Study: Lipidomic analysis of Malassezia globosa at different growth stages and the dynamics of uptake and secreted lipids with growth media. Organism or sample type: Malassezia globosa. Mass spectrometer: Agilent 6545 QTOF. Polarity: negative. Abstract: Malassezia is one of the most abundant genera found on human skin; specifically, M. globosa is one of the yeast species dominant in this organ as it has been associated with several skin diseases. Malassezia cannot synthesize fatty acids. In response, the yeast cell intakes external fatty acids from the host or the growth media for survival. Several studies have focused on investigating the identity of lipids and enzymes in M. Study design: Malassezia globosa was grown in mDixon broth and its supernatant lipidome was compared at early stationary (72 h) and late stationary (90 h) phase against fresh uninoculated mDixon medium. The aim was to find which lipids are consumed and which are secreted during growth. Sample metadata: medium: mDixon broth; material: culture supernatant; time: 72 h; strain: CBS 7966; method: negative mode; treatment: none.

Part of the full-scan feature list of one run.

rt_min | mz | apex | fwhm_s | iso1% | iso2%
17.54 | 529.322 | 1.2e3 | 56 | - | -
17.54 | 490.319 | 1.0e3 | 16 | - | -
17.54 | 147.065 | 1.0e3 | 3 | - | -
17.56 | 472.315 | 1.4e3 | 5 | - | -
17.56 | 193.012 | 1.0e3 | 4 | - | -
17.56 | 160.009 | 9.5e2 | 8 | - | -
17.57 | 248.959 | 1.0e3 | 3 | - | -
17.57 | 220.028 | 1.1e3 | 3 | - | -
17.58 | 459.315 | 1.8e3 | 7 | - | -
17.58 | 247.024 | 1.0e3 | 5 | - | -
17.59 | 255.233 | 1.3e3 | 5 | - | -
17.59 | 176.005 | 9.9e2 | 4 | - | -
17.60 | 128.999 | 1.4e3 | 12 | - | -
17.60 | 429.303 | 1.6e3 | 51 | - | -
17.61 | 112.007 | 1.5e3 | 5 | - | -
17.61 | 1391.320 | 1.2e3 | 4 | 99 | -
17.61 | 1389.319 | 1.2e3 | 4 | - | -
17.61 | 154.984 | 1.0e3 | 10 | - | -
17.62 | 313.080 | 1.9e3 | 3 | - | -
17.62 | 239.060 | 1.8e3 | 5 | - | -
17.62 | 207.011 | 1.3e3 | 6 | - | -
17.62 | 223.028 | 1.9e3 | 5 | - | -
17.63 | 1390.318 | 1.2e3 | 5 | - | -
17.63 | 490.312 | 1.0e3 | 3 | - | -
17.64 | 533.324 | 1.0e3 | 16 | - | -
17.64 | 474.312 | 1.5e3 | 4 | - | -
17.65 | 532.321 | 1.2e3 | 8 | - | -
17.65 | 217.034 | 9.7e2 | 6 | - | -
17.66 | 125.899 | 1.1e3 | 5 | - | -
17.67 | 175.021 | 1.5e3 | 3 | - | -
17.67 | 162.007 | 1.1e3 | 8 | - | -
17.67 | 490.317 | 9.3e2 | 4 | - | -
17.69 | 218.014 | 1.0e3 | 2 | - | -
17.69 | 339.327 | 9.9e2 | 5 | - | -
17.70 | 415.322 | 1.6e3 | 5 | - | -
17.71 | 461.331 | 1.2e3 | 6 | - | -
17.71 | 501.310 | 1.1e3 | 11 | - | -
17.73 | 607.460 | 1.1e3 | 12 | - | -
17.73 | 263.036 | 9.8e2 | 8 | - | -
17.74 | 231.013 | 1.2e3 | 3 | - | -
17.75 | 713.624 | 1.3e3 | 6 | - | -
17.75 | 490.320 | 9.9e2 | 3 | - | -
17.75 | 202.002 | 9.3e2 | 7 | - | -
17.75 | 186.007 | 2.1e3 | 3 | - | -
17.76 | 145.049 | 1.0e3 | 3 | - | -
17.76 | 559.315 | 1.2e3 | 2 | - | -
17.76 | 202.998 | 9.6e2 | 4 | - | -
17.76 | 160.009 | 9.5e2 | 8 | - | -
17.78 | 312.173 | 9.9e2 | 6 | - | -
17.79 | 230.015 | 9.3e2 | 8 | - | -
17.83 | 191.015 | 2.0e3 | 3 | - | -
17.83 | 309.175 | 1.0e3 | 9 | - | -
17.84 | 461.330 | 1.1e3 | 5 | - | -
17.84 | 118.000 | 1.0e3 | 3 | - | -
17.84 | 518.322 | 1.0e3 | 4 | - | -
17.84 | 490.318 | 9.6e2 | 3 | - | -
17.85 | 246.026 | 1.5e3 | 3 | - | -
17.85 | 102.005 | 1.1e3 | 3 | - | -
17.86 | 247.026 | 1.3e3 | 3 | - | -
17.88 | 116.928 | 1.4e3 | 2 | - | -
17.89 | 1301.304 | 1.1e3 | 6 | 124 | -
17.89 | 326.189 | 1.3e3 | 3 | - | -
17.89 | 128.998 | 1.2e3 | 8 | - | -
17.90 | 560.329 | 1.1e3 | 5 | - | -
17.91 | 118.997 | 1.2e3 | 4 | - | -
17.91 | 340.205 | 9.9e2 | 5 | - | -
17.92 | 502.323 | 1.2e3 | 4 | - | -
17.93 | 177.016 | 1.2e3 | 10 | - | -
17.94 | 112.007 | 1.3e3 | 5 | - | -
17.94 | 1273.255 | 1.0e3 | 7 | 74 | 65
17.95 | 415.320 | 1.6e3 | 11 | - | -
17.96 | 247.062 | 1.3e3 | 8 | - | -
17.96 | 1271.256 | 1.2e3 | 4 | 108 | -
17.96 | 503.322 | 1.1e3 | 4 | - | -
17.96 | 297.048 | 9.6e2 | 5 | - | -
17.96 | 118.001 | 9.5e2 | 9 | - | -
17.98 | 248.025 | 1.5e3 | 7 | - | -
18.00 | 461.331 | 1.3e3 | 10 | - | -
18.03 | 172.831 | 1.5e3 | 2 | - | -
18.03 | 182.988 | 1.2e3 | 5 | - | -
18.03 | 216.016 | 9.3e2 | 6 | - | -
18.05 | 559.314 | 9.8e2 | 3 | - | -
18.06 | 462.314 | 1.3e3 | 16 | - | -
18.06 | 490.311 | 1.3e3 | 4 | - | -
18.06 | 665.554 | 1.0e3 | 8 | - | -
18.06 | 429.286 | 1.1e3 | 4 | - | -
18.06 | 160.007 | 1.0e3 | 3 | - | -
18.07 | 170.833 | 2.0e3 | 2 | - | -
18.07 | 134.894 | 1.1e3 | 6 | - | -
18.07 | 247.024 | 1.0e3 | 6 | - | -
18.08 | 246.026 | 1.3e3 | 2 | - | -
18.09 | 154.984 | 9.3e2 | 6 | - | -
18.10 | 462.312 | 1.1e3 | 6 | - | -
18.10 | 129.021 | 1.6e3 | 8 | - | -
18.10 | 501.308 | 1.1e3 | 7 | - | -
18.10 | 205.052 | 9.4e2 | 2 | - | -
18.12 | 163.003 | 1.6e3 | 2 | - | -
18.13 | 756.536 | 2.5e3 | 6 | 37 | -
18.14 | 684.549 | 1.3e3 | 4 | - | -
18.14 | 783.547 | 1.2e3 | 4 | 76 | -
18.15 | 443.351 | 1.7e3 | 5 | - | -
18.16 | 123.902 | 1.5e3 | 2 | - | -
18.16 | 173.010 | 1.1e3 | 11 | - | -
18.16 | 176.020 | 1.1e3 | 9 | - | -
18.16 | 248.960 | 9.5e2 | 3 | - | -
18.16 | 462.328 | 9.3e2 | 3 | - | -
18.17 | 132.013 | 1.6e3 | 23 | - | -
18.18 | 156.015 | 1.0e3 | 4 | - | -
18.20 | 113.003 | 1.8e3 | 10 | - | -
18.20 | 257.937 | 1.2e3 | 3 | - | -
18.20 | 463.322 | 9.5e2 | 10 | - | -
18.21 | 475.307 | 1.1e3 | 4 | - | -
18.21 | 193.011 | 9.5e2 | 13 | - | -
18.22 | 156.013 | 1.5e3 | 7 | - | -
18.22 | 218.013 | 1.0e3 | 8 | - | -
18.22 | 192.014 | 1.2e3 | 3 | - | -
18.22 | 560.331 | 9.9e2 | 20 | - | -
18.25 | 220.028 | 1.2e3 | 3 | - | -
18.25 | 502.324 | 1.2e3 | 43 | - | -
18.26 | 139.007 | 2.0e3 | 6 | - | -
18.26 | 201.056 | 1.0e3 | 15 | - | -
18.26 | 112.007 | 1.3e3 | 3 | - | -
18.26 | 235.023 | 1.2e3 | 4 | - | -
18.26 | 474.314 | 1.1e3 | 4 | - | -
18.26 | 173.008 | 9.8e2 | 4 | - | -
18.27 | 149.004 | 1.4e3 | 8 | - | -
18.28 | 248.969 | 1.1e3 | 3 | - | -
18.28 | 461.331 | 1.5e3 | 7 | - | -
18.30 | 218.928 | 2.0e3 | 5 | - | -
18.30 | 175.874 | 9.9e2 | 7 | - | -
18.30 | 216.015 | 9.3e2 | 18 | - | -
18.30 | 453.291 | 1.0e3 | 6 | - | -
18.32 | 206.014 | 1.9e3 | 5 | - | -
18.32 | 247.061 | 1.2e3 | 8 | - | -
18.35 | 429.304 | 2.0e3 | 12 | - | -
18.35 | 478.320 | 9.9e2 | 8 | - | -
18.36 | 159.021 | 1.1e3 | 10 | - | -
18.37 | 128.999 | 1.3e3 | 15 | - | -
18.37 | 533.314 | 1.0e3 | 4 | - | -
18.37 | 247.027 | 9.5e2 | 3 | - | -
18.38 | 532.320 | 1.5e3 | 19 | - | -
18.39 | 429.285 | 9.4e2 | 17 | - | -
18.40 | 255.234 | 1.4e3 | 3 | - | -
18.41 | 186.956 | 1.4e3 | 4 | - | -
18.43 | 177.002 | 1.3e3 | 1 | - | -
18.45 | 501.320 | 9.6e2 | 6 | - | -
18.45 | 415.322 | 1.8e3 | 15 | - | -
18.45 | 168.836 | 1.4e3 | 3 | - | -
18.46 | 1466.339 | 1.3e3 | 5 | 67 | -
18.46 | 248.025 | 1.3e3 | 6 | - | -
18.47 | 313.079 | 1.7e3 | 5 | - | -
18.47 | 475.309 | 9.7e2 | 16 | - | -
18.47 | 219.029 | 1.9e3 | 1 | - | -
18.47 | 490.319 | 1.3e3 | 25 | - | -
18.48 | 1463.341 | 1.4e3 | 4 | 102 | -
18.48 | 218.052 | 1.0e3 | 6 | - | -
18.49 | 223.028 | 2.1e3 | 5 | 22 | -
18.50 | 116.026 | 9.4e2 | 5 | - | -
18.51 | 462.314 | 1.9e3 | 30 | - | -
18.52 | 128.998 | 1.1e3 | 7 | - | -
18.52 | 297.153 | 9.8e2 | 2 | - | -
18.53 | 340.204 | 1.0e3 | 9 | - | -
18.53 | 262.038 | 9.8e2 | 11 | - | -
18.54 | 177.018 | 1.2e3 | 2 | - | -
18.54 | 503.322 | 1.2e3 | 23 | - | -
18.54 | 458.319 | 1.1e3 | 4 | - | -
18.56 | 146.012 | 1.7e3 | 3 | - | -
18.56 | 231.011 | 9.6e2 | 3 | - | -
18.57 | 170.833 | 1.2e3 | 4 | - | -
18.57 | 168.836 | 1.2e3 | 3 | - | -
18.57 | 161.005 | 1.0e3 | 8 | - | -
18.58 | 149.005 | 1.3e3 | 3 | - | -
18.58 | 192.015 | 1.1e3 | 5 | - | -
18.58 | 201.056 | 1.1e3 | 4 | - | -
18.59 | 505.318 | 1.2e3 | 3 | - | -
18.60 | 104.997 | 2.4e3 | 22 | - | -
18.60 | 102.005 | 1.3e3 | 3 | - | -
18.62 | 107.025 | 9.8e2 | 3 | - | -
18.62 | 247.024 | 9.9e2 | 2 | - | -
18.63 | 145.049 | 1.3e3 | 5 | - | -
18.64 | 104.001 | 1.6e3 | 4 | - | -
18.64 | 501.320 | 1.0e3 | 4 | - | -
18.65 | 139.007 | 1.8e3 | 3 | - | -
18.65 | 123.902 | 9.8e2 | 4 | - | -
18.65 | 221.025 | 9.7e2 | 3 | - | -
18.66 | 518.321 | 1.1e3 | 10 | - | -
18.66 | 174.024 | 1.0e3 | 16 | - | -
18.66 | 429.284 | 9.9e2 | 3 | - | -
18.67 | 257.937 | 1.1e3 | 3 | - | -
18.67 | 284.267 | 9.8e2 | 4 | - | -
18.68 | 142.925 | 1.3e3 | 3 | - | -
18.68 | 490.316 | 1.1e3 | 8 | - | -
18.69 | 134.865 | 1.3e3 | 6 | - | -
18.71 | 501.309 | 1.2e3 | 4 | - | -
18.71 | 248.960 | 1.1e3 | 2 | - | -
18.71 | 340.204 | 9.4e2 | 5 | - | -
18.72 | 149.005 | 1.2e3 | 8 | - | -
18.72 | 177.017 | 1.0e3 | 7 | - | -
18.73 | 312.173 | 9.4e2 | 19 | - | -
18.75 | 326.189 | 1.2e3 | 4 | - | -
